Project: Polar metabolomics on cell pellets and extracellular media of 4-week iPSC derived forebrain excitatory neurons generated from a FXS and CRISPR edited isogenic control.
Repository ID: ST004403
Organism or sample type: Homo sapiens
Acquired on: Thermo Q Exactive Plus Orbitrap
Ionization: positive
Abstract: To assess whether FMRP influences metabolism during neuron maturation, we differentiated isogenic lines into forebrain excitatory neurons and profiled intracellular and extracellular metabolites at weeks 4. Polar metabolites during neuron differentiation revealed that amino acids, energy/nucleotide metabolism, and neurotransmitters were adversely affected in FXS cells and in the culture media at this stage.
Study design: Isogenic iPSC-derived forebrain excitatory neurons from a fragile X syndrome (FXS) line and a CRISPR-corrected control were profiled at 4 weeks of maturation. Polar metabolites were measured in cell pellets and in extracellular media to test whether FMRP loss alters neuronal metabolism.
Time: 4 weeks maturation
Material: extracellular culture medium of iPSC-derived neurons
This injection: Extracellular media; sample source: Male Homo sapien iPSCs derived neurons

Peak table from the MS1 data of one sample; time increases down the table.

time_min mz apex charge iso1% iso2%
1.23 551.632 4.3e4 - - -
1.23 238.180 4.2e4 - - -
1.23 206.154 4.1e4 - - -
1.23 105.034 4.0e4 - - -
1.23 232.181 3.7e4 - - -
1.23 628.195 3.4e4 - - -
1.23 285.124 3.3e4 - - -
1.23 121.102 3.2e4 - - -
1.25 278.211 3.5e4 - - -
1.25 123.075 3.4e4 - - -
1.25 194.129 3.1e4 - - -
1.28 339.312 1.7e5 - - -
1.28 105.045 1.0e5 - - -
1.28 129.055 4.3e4 - - -
1.28 680.480 4.1e4 - - -
1.28 822.753 3.1e4 - - -
1.30 214.099 4.9e4 - - -
1.30 98.985 3.2e4 - - -
1.33 278.248 1.2e5 - - -
1.33 190.050 8.9e4 - - -
1.33 848.769 3.4e4 - - -
1.33 95.025 3.3e4 - - -
1.33 377.229 3.1e4 - - -
1.35 182.191 1.1e5 - - -
1.35 405.200 1.1e5 - - -
1.35 170.129 3.5e4 - - -
1.35 148.116 3.4e4 - - -
1.35 141.139 3.0e4 - - -
1.38 280.163 4.7e4 - - -
1.38 340.315 4.1e4 - - -
1.38 162.113 3.7e4 - - -
1.38 311.269 3.6e4 - - -
1.38 125.038 3.6e4 - - -
1.38 132.077 3.5e4 - - -
1.38 336.311 3.4e4 - - -
1.38 194.104 3.2e4 - - -
1.38 112.095 2.7e4 - - -
1.40 115.076 3.4e4 - - -
1.40 283.165 3.3e4 - - -
1.40 107.071 3.2e4 - - -
1.42 155.154 1.9e5 - - -
1.42 151.098 1.6e5 - - -
1.42 120.102 1.4e5 - - -
1.42 76.076 8.5e4 - - -
1.42 187.144 5.5e4 - - -
1.42 133.101 4.1e4 - - -
1.42 198.185 3.7e4 - - -
1.42 222.098 3.1e4 - - -
1.45 215.158 4.9e4 - - -
1.45 140.038 4.6e4 - - -
1.45 438.379 3.5e4 - - -
1.45 83.050 3.1e4 - - -
1.47 174.149 5.3e4 - - -
1.47 236.073 5.1e4 - - -
1.47 171.138 4.9e4 - - -
1.47 166.123 4.3e4 - - -
1.47 214.253 4.0e4 - - -
1.47 228.146 4.0e4 - - -
1.47 242.284 3.8e4 - - -
1.47 151.112 3.7e4 - - -
1.50 168.069 1.1e5 - - -
1.50 149.096 4.6e4 - - -
1.50 290.269 4.0e4 - - -
1.50 312.363 3.7e4 - - -
1.50 850.783 3.1e4 - - -
1.52 118.087 7.7e5 - - -
1.52 286.958 7.8e4 - - -
1.52 209.060 4.9e4 - - -
1.52 150.128 4.6e4 - - -
1.52 154.072 4.5e4 - - -
1.52 73.085 4.0e4 - - -
1.52 106.066 3.5e4 - - -
1.54 144.982 4.6e5 - - -
1.54 453.344 5.4e4 - - -
1.54 173.165 4.5e4 - - -
1.54 105.034 3.9e4 - - -
1.54 171.077 3.6e4 - - -
1.57 146.165 5.3e4 - - -
1.57 200.165 4.1e4 - - -
1.57 188.107 3.6e4 - - -
1.57 394.353 3.1e4 - - -
1.57 144.113 2.7e4 - - -
1.59 284.961 8.8e4 - - -
1.59 208.133 5.0e4 - - -
1.59 286.238 4.3e4 - - -
1.59 256.264 4.2e4 - - -
1.59 173.082 3.7e4 - - -
1.59 209.129 3.7e4 - - -
1.59 192.077 3.1e4 - - -
1.62 146.980 1.9e5 - - -
1.62 151.097 1.3e5 - - -
1.62 127.123 1.2e5 - - -
1.62 550.629 8.0e4 - - -
1.62 156.991 4.2e4 - - -
1.62 164.107 3.6e4 - - -
1.62 148.116 3.6e4 - - -
1.62 178.086 3.6e4 - - -
1.62 376.305 3.6e4 - - -
1.62 97.992 3.2e4 - - -
1.62 241.180 3.0e4 - - -
